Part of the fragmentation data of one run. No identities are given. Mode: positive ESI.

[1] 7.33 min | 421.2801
125.097 18
126.033 16
128.002 18
131.010 17
131.085 18
133.084 17
143.084 18
144.072 20
147.049 16
149.021 38
149.132 17
155.086 18
175.110 18
178.997 20
251.197 16
263.130 16
265.213 17
271.101 17
291.163 17
321.224 22
333.215 20
334.171 24
354.213 18
361.210 21
387.333 22
403.278 100
404.277 46
405.282 16

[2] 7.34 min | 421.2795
98.974 15
118.041 21
127.043 19
130.078 20
131.000 32
131.085 19
140.033 16
146.088 25
146.117 20
149.029 37
157.073 24
185.063 16
195.132 22
222.121 16
224.909 19
235.097 19
251.154 18
275.117 19
294.189 17
331.296 17
363.284 17
367.194 29
368.204 20
379.168 18
403.282 100
404.289 24
405.291 16
406.286 17

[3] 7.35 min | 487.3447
111.076 20
135.004 14
155.104 20
158.994 17
236.966 13
247.170 17
249.146 21
251.138 15
255.118 15
339.350 23
340.965 16
352.209 15
360.220 17
367.192 100
368.193 27
368.242 14
369.193 14
385.191 19
385.249 17
385.276 18
386.218 13
395.313 16
401.307 15
402.272 20
403.271 28
404.278 17
427.178 18
429.254 18

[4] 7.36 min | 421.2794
108.045 20
112.045 22
113.025 22
122.108 18
144.070 22
147.043 21
157.093 18
165.028 27
175.108 18
205.126 19
223.095 18
233.091 16
235.128 30
239.149 20
255.094 27
256.863 18
281.183 19
321.200 18
337.293 17
345.097 17
355.283 22
385.271 26
401.312 18
403.283 100
404.247 26
404.289 36
406.282 17
419.285 19

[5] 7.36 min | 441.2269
95.085 62
109.101 58
123.113 67
135.002 61
165.097 59
167.067 77
204.969 79
220.112 76
223.152 81
235.128 62
255.118 51
261.133 65
267.161 45
267.282 46
270.948 85
274.227 91
301.181 100
305.055 54
305.246 49
317.097 65
334.179 43
347.197 44
355.223 85
371.822 51
383.221 58
395.231 43
397.275 74
403.239 45

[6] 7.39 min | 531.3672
106.064 69
164.114 75
203.138 77
222.926 81
242.804 67
263.175 81
274.933 73
288.118 86
293.139 81
325.142 77
330.211 62
334.281 98
341.108 61
343.203 70
347.208 56
351.224 56
381.256 69
394.819 59
395.029 64
407.237 56
423.268 52
443.346 100
445.796 50
470.284 58
473.301 77
486.832 50
511.849 95
529.275 83

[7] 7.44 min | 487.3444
106.068 84
112.079 68
121.102 57
136.921 90
139.114 63
153.132 74
181.083 66
183.062 72
189.020 71
233.121 63
261.142 72
305.044 54
313.919 78
315.115 68
328.069 84
347.218 100
369.217 60
370.231 81
371.189 74
372.878 62
377.213 68
413.178 54
417.278 65
429.291 54
443.475 63
471.303 56
479.927 56
485.230 71

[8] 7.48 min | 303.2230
91.055 50
93.071 41
97.065 27
105.070 87
107.087 63
109.100 38
117.074 53
119.087 100
120.088 29
121.102 53
123.118 37
129.069 40
131.086 41
133.101 33
135.119 32
144.092 30
147.119 66
149.134 59
161.135 32
165.069 26
173.094 28
173.130 30
175.151 37
188.159 24
189.129 32
201.132 24
202.175 30
261.192 26

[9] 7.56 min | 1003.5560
164.081 14
166.985 4
181.081 6
182.098 4
189.122 4
193.086 8
194.084 5
206.088 4
214.141 7
215.142 12
242.169 4
244.113 5
245.116 24
246.118 8
311.207 4
355.227 15
356.228 8
356.260 4
373.236 100
374.182 4
374.243 20
375.233 6
375.296 5
376.241 4
377.297 4
653.348 13
654.350 4
687.778 4

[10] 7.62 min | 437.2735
129.985 12
147.120 15
176.081 12
177.054 15
181.083 15
190.102 13
221.117 29
221.152 21
235.137 12
261.145 16
289.170 12
295.143 12
299.239 14
309.054 12
316.020 11
332.195 27
349.198 26
350.207 12
352.217 12
373.331 13
379.156 13
403.280 100
404.291 21
405.293 17
406.715 11
410.290 13
434.320 14
435.349 14

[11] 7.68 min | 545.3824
135.004 62
140.960 70
212.088 88
215.075 68
289.133 61
292.902 51
306.841 54
306.869 59
317.165 86
322.875 52
332.671 100
333.278 94
341.212 54
342.879 77
347.282 71
359.236 58
362.204 65
376.812 77
380.282 54
386.184 67
407.314 70
410.881 59
412.856 57
424.875 55
430.798 64
463.136 75
473.311 72
517.159 67

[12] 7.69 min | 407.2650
104.110 58
111.049 64
123.038 46
127.120 74
131.083 39
137.058 44
154.129 47
158.965 36
159.080 47
163.084 66
163.114 34
169.046 39
181.083 54
209.081 68
209.119 45
266.018 53
279.157 43
281.174 40
291.191 45
292.898 52
295.147 100
298.105 37
313.091 38
321.178 42
332.210 43
339.153 48
397.835 44
405.308 37

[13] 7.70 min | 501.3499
90.978 83
137.063 82
138.102 77
157.024 73
161.132 100
194.932 77
226.946 70
226.970 33
227.054 82
239.969 58
252.133 40
254.121 50
256.111 70
277.099 58
305.159 33
318.839 67
322.871 70
334.248 70
350.963 75
413.248 50
417.226 68
421.178 78
437.861 68
446.057 47
485.345 67
486.376 70

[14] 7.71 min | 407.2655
97.065 12
104.104 11
126.980 12
133.101 12
159.068 13
161.100 12
169.047 14
192.956 11
225.085 15
233.119 13
235.138 16
240.175 11
242.097 12
242.937 15
247.231 15
281.174 68
282.177 15
295.150 100
296.148 14
317.211 11
347.256 13
347.293 11
349.184 12
349.269 11
360.837 12
389.197 12
391.175 12
405.168 14

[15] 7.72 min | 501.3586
103.012 85
140.953 95
158.967 83
175.108 100
221.076 75
273.190 27
276.890 80
280.925 95
294.945 53
295.865 75
302.883 80
308.209 47
321.924 78
322.864 63
366.904 68
368.182 83
427.303 63
435.229 46
439.220 80
445.326 68
454.244 63
457.329 66
471.300 51
481.997 46
487.065 31
497.339 70
499.147 42
499.289 51

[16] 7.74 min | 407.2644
117.072 42
119.090 39
125.061 34
127.072 40
132.109 34
135.006 39
139.069 39
149.026 37
155.978 37
158.927 41
160.119 28
169.041 28
183.146 46
184.076 36
208.107 40
224.921 49
233.116 34
263.085 28
279.999 30
281.177 40
282.181 34
295.150 100
296.162 41
323.215 32
324.870 30
345.142 31
398.129 38
405.301 36

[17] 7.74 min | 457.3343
132.988 79
166.173 97
181.086 87
203.059 87
219.103 71
221.117 54
241.108 49
269.199 76
292.170 100
295.191 47
311.207 66
313.206 88
314.205 68
320.199 71
321.118 88
337.114 56
340.239 35
385.137 56
391.194 62
394.820 69
411.208 54
426.772 65
429.341 44
436.480 69
454.338 81
455.263 56

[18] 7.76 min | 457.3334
116.984 66
137.061 83
138.162 54
142.940 70
204.047 72
221.123 96
249.077 85
251.104 45
259.056 92
261.139 52
295.189 90
313.216 72
317.104 51
332.228 56
344.192 85
367.193 66
401.304 66
411.288 42
411.320 45
413.155 46
416.239 58
419.322 55
421.256 100
435.212 52
439.316 61
453.384 51
455.186 75
455.284 80

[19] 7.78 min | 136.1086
91.056 18
93.068 16
106.065 33
107.069 14
116.934 14
120.083 52
121.089 100
122.091 19
133.933 15
136.111 35

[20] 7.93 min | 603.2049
195.143 32
197.973 19
260.907 19
279.192 20
304.113 21
345.233 25
351.171 22
371.234 19
372.873 19
373.431 21
457.204 19
464.252 23
474.778 20
498.204 100
499.209 59
500.223 56
501.144 22
512.186 20
525.192 28
526.215 19
527.212 69
529.023 21
536.837 22
542.232 25
543.195 45
544.207 32
557.252 26
559.236 24

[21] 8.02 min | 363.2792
104.968 5
109.065 8
109.107 4
111.081 5
115.061 6
123.081 16
124.117 4
133.099 6
145.102 4
148.119 5
158.962 7
159.116 9
163.150 4
165.132 5
167.145 4
176.985 5
179.145 100
180.148 9
181.148 5
190.169 4
193.160 5
194.166 9
215.177 5
235.195 5
261.249 6
291.205 5
331.259 8
361.246 4

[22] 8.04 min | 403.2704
97.063 11
111.038 9
119.161 7
123.081 9
127.113 14
131.090 11
149.135 24
171.137 10
201.073 10
215.144 13
229.019 9
234.116 11
239.057 10
243.878 9
263.133 11
267.226 11
269.061 8
273.150 14
283.268 9
334.892 9
347.185 10
363.296 23
364.298 9
385.218 8
385.272 100
386.269 29
387.300 14
388.294 10

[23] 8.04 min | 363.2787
93.071 5
107.084 8
109.065 9
110.108 3
119.087 6
121.099 4
123.083 17
123.121 4
127.075 4
131.092 3
135.078 6
135.116 8
137.133 4
147.114 7
161.134 4
165.130 4
177.165 3
179.144 100
180.147 16
187.155 4
193.158 7
205.157 4
215.182 3
219.171 3
307.227 6
308.231 4
321.250 3
331.258 6

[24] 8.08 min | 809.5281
131.086 13
135.004 18
184.072 38
193.080 14
226.953 27
294.958 13
311.926 18
336.920 13
345.955 16
358.184 13
398.905 15
399.889 17
403.288 43
404.283 33
404.916 16
424.891 13
427.244 60
428.262 19
429.260 100
430.267 43
466.890 20
534.439 16
535.516 15
603.754 14
641.400 14
746.163 16
787.899 13
807.520 18

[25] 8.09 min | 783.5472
184.068 35
200.952 17
227.949 14
285.948 21
304.899 21
345.279 19
365.008 13
367.251 16
369.199 15
379.916 18
385.272 28
403.284 100
404.289 58
405.289 15
407.267 13
407.295 14
427.237 15
429.263 17
437.200 17
492.832 15
495.863 14
500.661 14
518.771 18
615.055 14
622.754 17
638.662 15
766.563 15
780.539 20

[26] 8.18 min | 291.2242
91.056 21
91.073 38
93.072 24
99.086 24
105.072 52
107.087 57
109.109 25
119.086 21
120.089 21
121.063 26
121.104 100
131.086 29
132.090 21
133.101 34
134.106 23
135.117 52
141.072 24
142.077 22
147.118 37
149.134 42
163.151 27
170.109 21
171.118 24
175.113 36
185.135 31
199.153 21
203.145 21
241.198 34

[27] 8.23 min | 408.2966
107.087 13
108.041 10
109.051 13
122.054 20
122.105 15
136.074 22
137.083 15
139.988 11
152.107 10
164.105 36
165.116 11
178.123 54
178.154 16
184.086 13
192.136 15
201.106 12
206.154 24
220.177 12
221.172 20
222.186 15
246.920 13
250.177 100
251.183 34
266.175 22
282.183 13
295.193 14
333.283 11
348.885 12

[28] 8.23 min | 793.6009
145.019 16
164.104 16
184.074 45
197.977 19
206.155 26
220.168 54
220.930 14
221.177 100
222.181 49
249.180 16
250.178 83
251.177 19
252.187 18
253.192 15
262.916 14
266.170 42
267.179 27
293.101 21
338.968 15
362.298 23
364.303 21
405.203 16
406.302 23
407.196 14
409.300 19
452.848 15
475.268 16
760.263 22

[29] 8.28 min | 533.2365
100.078 16
119.087 13
123.038 14
140.137 16
192.942 15
194.926 11
200.957 14
211.968 19
226.943 18
293.065 11
294.931 13
303.208 16
317.107 10
333.270 15
357.145 12
402.812 12
405.308 22
433.329 11
441.178 11
465.210 12
473.336 12
477.198 10
505.257 12
515.250 100
516.245 33
517.250 18
519.750 15
531.368 16

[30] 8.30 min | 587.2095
123.086 32
175.959 27
226.952 36
230.914 24
246.941 23
255.077 26
295.190 25
301.211 24
331.234 32
424.341 27
460.290 29
460.329 23
481.205 24
483.217 57
484.209 47
484.238 29
493.228 29
496.194 26
519.345 30
523.148 25
526.285 31
527.209 32
528.208 42
543.236 100
544.242 67
545.237 26
555.201 21
571.464 25

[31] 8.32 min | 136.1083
93.057 13
105.072 9
106.065 16
107.058 13
107.073 6
119.078 12
120.080 67
121.088 100
122.087 13
124.070 11
131.941 3
134.098 10
136.110 20

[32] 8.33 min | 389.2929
91.057 16
109.066 16
109.103 28
119.087 14
123.078 48
131.081 14
133.100 11
135.078 16
137.097 12
137.135 27
139.116 11
148.120 12
162.106 11
163.108 11
175.147 14
178.162 12
179.143 100
180.143 15
191.141 12
203.146 11
205.162 24
219.212 15
301.201 11
328.181 14
344.213 11
378.888 16
387.224 15
389.290 15

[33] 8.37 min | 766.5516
178.128 16
184.075 100
186.172 12
221.175 11
226.958 12
237.110 17
250.172 30
270.978 10
307.175 12
329.142 14
355.917 12
360.890 10
371.888 16
375.184 11
377.245 12
385.262 12
405.212 17
411.322 19
431.249 15
434.246 16
459.852 17
487.219 12
519.193 10
524.854 13
553.277 17
560.792 16
648.795 11
718.446 15

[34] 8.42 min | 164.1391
69.074 16
108.083 17
115.052 18
118.065 5
120.082 18
132.081 8
133.080 14
134.097 100
135.106 79
136.081 6
137.163 14
148.114 20
149.119 14

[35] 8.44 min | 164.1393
107.073 16
120.081 20
134.098 54
135.103 100
136.021 5
136.063 14
136.100 14
136.170 13
136.874 12
148.118 17
149.121 14
150.128 10

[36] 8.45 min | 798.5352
98.986 8
104.106 14
158.962 10
160.083 12
161.131 7
173.104 9
175.113 8
184.075 100
200.957 8
201.166 9
217.193 8
226.951 7
229.149 8
247.127 9
255.176 8
278.137 8
286.230 7
287.146 7
331.206 7
332.239 12
333.229 8
404.916 7
457.265 8
482.311 7
483.846 8
635.471 9
780.550 14
796.526 7

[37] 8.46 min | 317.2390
91.053 36
92.061 22
93.071 22
105.071 65
107.085 58
117.069 32
119.085 85
121.102 45
123.111 26
129.069 36
131.085 29
133.101 100
134.110 21
135.116 52
141.070 25
145.101 43
147.117 47
159.118 53
161.133 45
169.101 39
171.119 35
173.132 23
183.117 22
185.131 22
197.132 23
203.143 27
203.184 24
243.212 24

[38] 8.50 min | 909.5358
173.117 62
184.073 55
226.951 100
228.950 53
238.076 54
283.151 52
288.926 56
330.913 47
362.939 71
381.310 49
423.358 53
430.916 49
459.306 40
481.197 37
498.902 38
504.336 38
506.174 55
506.940 64
525.136 60
536.894 46
553.202 38
553.243 59
564.393 35
706.795 39
777.133 37
838.683 54
891.885 45
906.194 45

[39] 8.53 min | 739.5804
106.950 8
184.074 6
226.946 7
242.915 9
243.941 14
248.932 8
262.911 8
311.937 8
327.893 7
330.902 6
378.270 6
378.312 6
381.159 6
381.297 100
382.300 32
383.308 14
383.654 6
384.297 6
384.656 6
403.151 7
407.225 8
423.325 6
424.345 6
438.294 11
451.305 7
466.873 6
471.278 7
737.490 6

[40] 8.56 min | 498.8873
123.042 11
158.965 28
172.113 12
184.011 13
185.038 14
187.101 11
226.952 100
227.957 19
235.091 13
237.140 14
255.121 15
261.026 12
281.101 16
288.047 12
341.178 12
348.142 16
360.980 11
362.915 23
365.128 11
380.863 12
385.147 12
385.198 12
394.206 11
407.249 11
431.161 12
496.331 13
497.176 13
497.277 18

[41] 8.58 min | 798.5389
117.074 11
147.122 15
159.085 11
184.074 100
185.076 10
217.145 10
226.942 10
243.209 10
279.209 9
318.171 10
319.194 9
333.244 14
344.863 9
354.168 10
372.293 9
373.269 10
414.274 9
415.199 10
417.123 9
496.312 12
526.841 10
544.221 10
634.446 9
639.549 11
670.876 11
677.459 11
738.461 12
795.512 10

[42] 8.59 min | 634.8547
109.096 15
110.109 16
119.081 16
135.113 14
145.100 14
158.961 16
202.160 14
215.141 16
226.948 100
227.179 20
235.137 16
241.156 15
241.188 15
266.163 15
279.159 15
285.212 28
297.207 16
333.242 42
347.266 15
349.138 18
359.251 17
367.264 15
389.396 18
393.313 15
419.276 17
439.314 15
446.299 17
581.396 16

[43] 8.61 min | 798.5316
115.080 13
163.147 15
167.139 13
175.147 11
184.072 100
185.090 16
186.074 15
201.171 13
251.129 15
257.182 11
267.215 24
301.927 14
303.260 18
307.199 11
333.241 25
334.248 24
349.283 20
360.258 13
390.867 11
406.852 12
435.299 13
437.273 11
442.930 11
483.841 12
496.309 11
545.844 11
550.779 15
781.551 11

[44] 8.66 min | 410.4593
138.992 52
140.979 33
150.138 78
157.009 98
161.092 70
167.072 67
179.072 100
181.080 83
184.982 97
207.106 57
237.113 85
253.139 72
298.300 70
351.176 70
391.198 57

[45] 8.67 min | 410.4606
141.029 39
153.089 20
156.999 44
162.940 61
173.138 100
178.118 51
209.073 49
282.144 29
300.236 53
307.120 69
353.107 50
373.267 74
393.236 55
406.656 46
407.961 21
408.187 35

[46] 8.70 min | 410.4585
128.955 57
133.101 86
156.169 58
158.193 47
234.010 53
242.286 100
243.282 38
259.015 52
263.131 60
263.166 49
295.150 44
327.202 85
343.196 85
367.804 39
371.167 48
374.259 42
393.197 67

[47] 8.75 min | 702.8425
184.073 12
198.140 14
200.966 14
226.955 100
267.008 13
294.940 12
303.080 13
310.918 12
359.285 12
362.924 28
363.940 15
378.231 15
393.294 11
410.852 10
420.843 14
424.333 11
430.901 10
433.889 12
440.902 18
467.320 15
511.088 11
533.294 13
548.810 10
579.552 17
638.449 12
656.150 12
659.284 10
659.478 11

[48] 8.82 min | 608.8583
132.986 9
150.131 12
200.953 100
216.057 14
216.923 16
226.951 12
230.205 11
253.146 17
265.960 17
270.998 14
287.093 11
299.113 13
313.074 11
316.917 11
333.169 13
336.932 14
353.171 14
353.302 13
368.881 10
369.225 12
412.848 17
438.841 13
477.155 13
543.407 15
563.378 12
576.386 27
576.907 17
606.390 12

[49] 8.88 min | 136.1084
91.050 6
92.048 7
93.057 7
106.067 17
108.110 2
115.048 3
118.068 7
119.066 6
120.080 49
120.932 2
121.090 100
122.097 11
123.053 2
123.095 7
134.098 22

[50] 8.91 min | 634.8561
90.980 13
135.002 8
158.968 15
168.935 11
197.086 6
226.951 100
227.955 9
229.960 9
233.079 12
257.010 16
278.187 11
293.133 10
294.946 9
334.893 11
407.206 12
421.935 6
432.891 13
456.240 12
459.344 9
491.251 10
494.317 8
498.885 8
504.247 6
545.353 12
545.497 9
574.400 9
598.383 11
633.156 8

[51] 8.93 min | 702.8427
158.970 10
188.050 8
226.951 100
230.936 9
233.143 16
298.913 12
320.865 15
329.264 9
352.912 11
353.889 11
362.929 26
363.048 14
418.849 13
424.485 11
429.275 8
455.182 10
458.219 8
459.280 9
497.228 8
498.809 10
514.911 14
515.846 14
556.863 8
601.419 8
634.458 10
699.497 10
699.549 9
700.460 11

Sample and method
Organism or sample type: Acropora yongei
Mass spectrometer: maXis
Study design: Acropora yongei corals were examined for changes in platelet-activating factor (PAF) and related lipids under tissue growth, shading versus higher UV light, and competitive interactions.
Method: C18 UPLC, positive ESI, maXis Q-TOF
Extract: 70% methanol
Material: coral tissue extract
Project: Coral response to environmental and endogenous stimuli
